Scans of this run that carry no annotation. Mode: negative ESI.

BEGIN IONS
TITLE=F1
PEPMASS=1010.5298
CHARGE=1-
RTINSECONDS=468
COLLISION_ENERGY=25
93.9937 6
112.9838 100
187.9229 6
417.0066 9
857.5152 12
858.5139 13
888.1083 6
922.8120 7
END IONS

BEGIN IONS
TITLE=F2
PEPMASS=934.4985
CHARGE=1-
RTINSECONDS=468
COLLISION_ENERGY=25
102.9551 7
104.9521 9
112.9839 67
118.8497 8
146.0795 13
217.1165 10
277.1207 100
357.8606 8
458.4906 9
611.9894 7
868.9277 8
END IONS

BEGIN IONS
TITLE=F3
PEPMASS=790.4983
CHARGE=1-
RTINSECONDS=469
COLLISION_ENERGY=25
255.2309 74
279.2322 9
283.2409 40
303.2284 17
327.2311 100
480.2685 17
533.3797 10
598.8650 9
790.5022 90
END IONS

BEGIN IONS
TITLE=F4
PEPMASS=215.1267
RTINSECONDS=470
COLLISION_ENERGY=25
214.9584 1
215.0078 100
215.0561 1
215.1264 1
END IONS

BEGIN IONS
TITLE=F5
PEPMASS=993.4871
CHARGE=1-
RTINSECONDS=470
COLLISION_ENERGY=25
152.9944 5
223.0010 4
241.0099 15
255.2309 12
303.2306 16
315.0475 3
391.2240 11
553.2750 8
857.5135 100
END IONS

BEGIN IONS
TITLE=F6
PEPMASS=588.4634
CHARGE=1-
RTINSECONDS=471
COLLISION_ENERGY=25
85.0680 2
110.9303 2
126.9030 3
168.0417 2
527.9531 2
588.4633 100
END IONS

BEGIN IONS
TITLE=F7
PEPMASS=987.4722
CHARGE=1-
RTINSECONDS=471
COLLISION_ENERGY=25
130.1111 3
149.9989 3
163.8937 3
180.9199 5
236.9457 11
254.9569 7
313.8637 3
342.9725 5
352.9928 3
371.0032 15
398.9981 32
417.0090 100
609.2282 15
655.2383 26
657.2236 7
685.2258 4
703.2300 12
895.4607 5
938.9024 4
END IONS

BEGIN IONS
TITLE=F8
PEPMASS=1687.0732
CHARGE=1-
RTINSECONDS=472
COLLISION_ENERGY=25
87.6642 5
95.2782 5
120.9457 4
145.5035 5
152.9940 7
192.4521 4
229.3126 4
230.5196 6
241.0098 15
255.2316 16
281.1169 4
297.0398 5
303.2306 18
391.2227 13
553.2740 9
604.5966 4
857.5155 100
1059.9641 5
END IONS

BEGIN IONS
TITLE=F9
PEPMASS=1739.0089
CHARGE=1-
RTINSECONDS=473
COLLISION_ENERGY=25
78.9572 5
152.9941 6
223.0003 4
241.0101 23
255.2315 19
297.0361 4
301.5278 7
303.2307 24
391.2229 11
553.2763 11
857.5132 100
858.5231 5
END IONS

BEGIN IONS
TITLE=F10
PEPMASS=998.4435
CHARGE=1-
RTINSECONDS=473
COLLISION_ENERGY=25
110.9361 47
169.1744 49
268.8913 50
329.1999 57
351.9635 97
381.9772 100
520.4744 46
665.2827 48
666.2095 86
952.4216 52
END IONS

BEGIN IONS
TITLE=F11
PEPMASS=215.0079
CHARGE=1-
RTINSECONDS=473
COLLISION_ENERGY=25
214.9589 1
215.0078 100
END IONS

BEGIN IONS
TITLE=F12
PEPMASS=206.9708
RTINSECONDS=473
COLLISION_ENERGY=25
118.9913 17
121.0278 3
162.9809 100
206.9707 45
END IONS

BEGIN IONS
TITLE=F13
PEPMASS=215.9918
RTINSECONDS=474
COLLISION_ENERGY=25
144.0072 2
215.9914 100
END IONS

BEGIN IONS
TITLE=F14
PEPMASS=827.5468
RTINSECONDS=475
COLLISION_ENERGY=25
84.0024 4
229.8544 9
253.2152 40
254.2199 36
254.2465 7
255.2217 14
260.2438 10
303.2311 79
304.2342 100
305.2366 58
306.2395 17
479.2943 10
766.5262 28
767.5264 60
END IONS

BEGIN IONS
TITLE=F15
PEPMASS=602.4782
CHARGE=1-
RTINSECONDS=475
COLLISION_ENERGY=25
133.5459 1
150.6163 1
230.6066 1
602.4791 100
END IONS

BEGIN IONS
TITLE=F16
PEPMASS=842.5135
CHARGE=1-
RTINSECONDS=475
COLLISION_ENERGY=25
75.0471 13
96.2937 11
112.9838 100
151.5905 11
231.7083 12
END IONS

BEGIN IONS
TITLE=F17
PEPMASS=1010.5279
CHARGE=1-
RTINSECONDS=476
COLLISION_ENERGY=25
110.9374 12
112.9839 100
123.1160 11
180.9713 11
185.0934 11
402.1582 11
591.8140 12
786.1324 16
END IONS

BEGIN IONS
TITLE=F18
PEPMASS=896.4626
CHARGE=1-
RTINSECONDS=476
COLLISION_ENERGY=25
93.1283 9
112.9838 19
168.0542 8
253.2149 48
283.2415 21
327.2313 73
393.2791 9
450.2592 17
760.4908 100
828.4658 14
END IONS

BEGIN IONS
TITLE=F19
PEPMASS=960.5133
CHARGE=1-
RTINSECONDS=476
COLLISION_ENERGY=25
97.9921 4
112.9838 100
180.9704 7
394.1272 5
END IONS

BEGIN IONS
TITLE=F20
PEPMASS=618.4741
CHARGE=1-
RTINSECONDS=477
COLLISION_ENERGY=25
104.9178 1
110.9314 2
181.9975 1
203.1914 1
228.9772 2
618.4732 100
END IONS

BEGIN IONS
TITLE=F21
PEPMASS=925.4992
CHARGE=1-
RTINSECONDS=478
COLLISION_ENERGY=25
241.0111 17
255.2302 17
261.0445 8
303.2321 20
553.2727 11
857.5167 100
868.7103 8
END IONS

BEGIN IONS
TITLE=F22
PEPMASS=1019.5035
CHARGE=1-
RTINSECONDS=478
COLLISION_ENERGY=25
106.1081 3
126.9030 3
222.9998 5
241.0100 11
281.2462 16
297.0344 4
303.2311 17
315.0483 4
335.8933 4
417.2369 12
579.2908 11
693.4052 4
883.5294 100
END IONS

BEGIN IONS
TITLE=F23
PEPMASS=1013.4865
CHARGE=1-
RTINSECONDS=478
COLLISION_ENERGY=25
79.9628 7
236.9455 14
275.8898 8
371.0041 15
398.9987 33
417.0093 100
511.3333 9
635.2592 13
657.2327 13
681.2512 24
1006.6113 10
END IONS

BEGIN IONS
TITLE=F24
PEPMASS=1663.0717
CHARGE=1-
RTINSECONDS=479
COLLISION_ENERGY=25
98.2592 18
152.9936 25
159.1375 19
227.2177 19
241.0081 30
281.2487 23
301.5316 21
328.9281 21
833.5088 32
883.5336 100
901.8352 20
1086.4219 21
END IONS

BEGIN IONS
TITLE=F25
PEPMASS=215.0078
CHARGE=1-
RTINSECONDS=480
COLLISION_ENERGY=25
215.0079 100
215.0468 1
215.0575 1
END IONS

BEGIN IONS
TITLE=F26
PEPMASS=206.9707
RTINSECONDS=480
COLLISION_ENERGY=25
118.9911 16
121.0279 3
162.9810 100
206.9708 42
END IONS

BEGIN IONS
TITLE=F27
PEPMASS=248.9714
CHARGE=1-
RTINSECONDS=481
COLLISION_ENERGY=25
112.9837 6
180.9108 1
248.9713 100
END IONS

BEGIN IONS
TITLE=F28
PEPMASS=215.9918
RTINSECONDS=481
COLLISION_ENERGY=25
144.0073 3
172.0024 1
215.9918 100
END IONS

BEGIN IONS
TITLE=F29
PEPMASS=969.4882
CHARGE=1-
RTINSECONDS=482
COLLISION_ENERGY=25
112.9839 4
152.9939 5
241.0101 10
255.2316 10
279.2302 10
391.2206 10
553.2704 10
833.5140 100
END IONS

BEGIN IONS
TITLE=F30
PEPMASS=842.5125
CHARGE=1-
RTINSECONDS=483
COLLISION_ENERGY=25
112.9838 100
162.0207 5
171.1009 8
255.2321 9
693.3240 5
END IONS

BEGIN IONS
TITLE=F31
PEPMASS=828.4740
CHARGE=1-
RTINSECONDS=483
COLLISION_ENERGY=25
152.9948 8
231.1378 7
253.2147 64
254.2191 11
255.2303 8
283.2407 33
303.2313 13
304.2343 13
305.2372 12
327.2314 100
450.2566 13
518.2449 15
677.2854 8
760.4886 60
767.5297 10
828.4678 15
END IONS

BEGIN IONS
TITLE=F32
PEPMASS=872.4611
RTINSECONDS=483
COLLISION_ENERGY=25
110.9400 5
152.9938 19
226.9077 15
255.2317 28
262.0070 6
303.2308 12
319.9039 5
391.2229 21
439.2186 6
510.0770 6
518.2467 32
566.2451 8
717.4440 12
804.4756 100
872.4659 14
END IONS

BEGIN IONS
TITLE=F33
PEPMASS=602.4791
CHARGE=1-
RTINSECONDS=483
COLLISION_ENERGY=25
168.0582 1
229.0050 2
495.8540 2
602.4789 100
END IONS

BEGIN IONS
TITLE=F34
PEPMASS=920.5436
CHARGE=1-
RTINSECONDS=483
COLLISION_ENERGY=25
112.9838 100
113.1159 5
201.1101 5
229.9315 8
241.0056 5
282.3462 5
422.3860 5
423.9711 5
632.7656 5
672.3832 7
END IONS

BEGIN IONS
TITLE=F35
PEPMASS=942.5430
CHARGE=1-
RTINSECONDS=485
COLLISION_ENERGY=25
110.9432 8
110.9734 7
112.9839 100
144.9008 8
151.0261 7
186.9267 9
273.7444 7
855.4607 8
END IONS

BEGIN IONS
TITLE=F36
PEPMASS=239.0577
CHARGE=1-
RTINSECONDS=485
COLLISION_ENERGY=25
223.0264 100
END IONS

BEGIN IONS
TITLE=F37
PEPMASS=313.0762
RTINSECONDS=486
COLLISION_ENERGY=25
75.0073 19
91.0203 100
92.9995 11
255.2303 7
269.2110 7
297.0450 5
301.9691 4
END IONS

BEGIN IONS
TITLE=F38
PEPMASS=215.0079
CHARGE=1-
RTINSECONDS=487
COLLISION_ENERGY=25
214.9587 1
215.0079 100
215.0567 1
215.1264 1
END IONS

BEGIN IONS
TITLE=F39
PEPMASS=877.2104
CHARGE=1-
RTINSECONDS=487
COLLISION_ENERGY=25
91.0204 63
92.9994 6
96.9583 4
149.0077 14
165.0389 63
223.0264 100
239.0572 32
297.0444 8
303.2293 9
304.2342 9
305.2396 3
313.0754 4
327.2293 3
328.2317 3
816.5388 14
END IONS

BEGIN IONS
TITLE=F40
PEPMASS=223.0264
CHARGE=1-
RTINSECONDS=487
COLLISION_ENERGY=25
144.9043 1
179.0692 1
179.1055 1
223.0263 100
END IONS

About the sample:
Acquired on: Thermo Q Exactive Plus Orbitrap
Method: negative mode, reversed phase C18
Run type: pooled QC
Sample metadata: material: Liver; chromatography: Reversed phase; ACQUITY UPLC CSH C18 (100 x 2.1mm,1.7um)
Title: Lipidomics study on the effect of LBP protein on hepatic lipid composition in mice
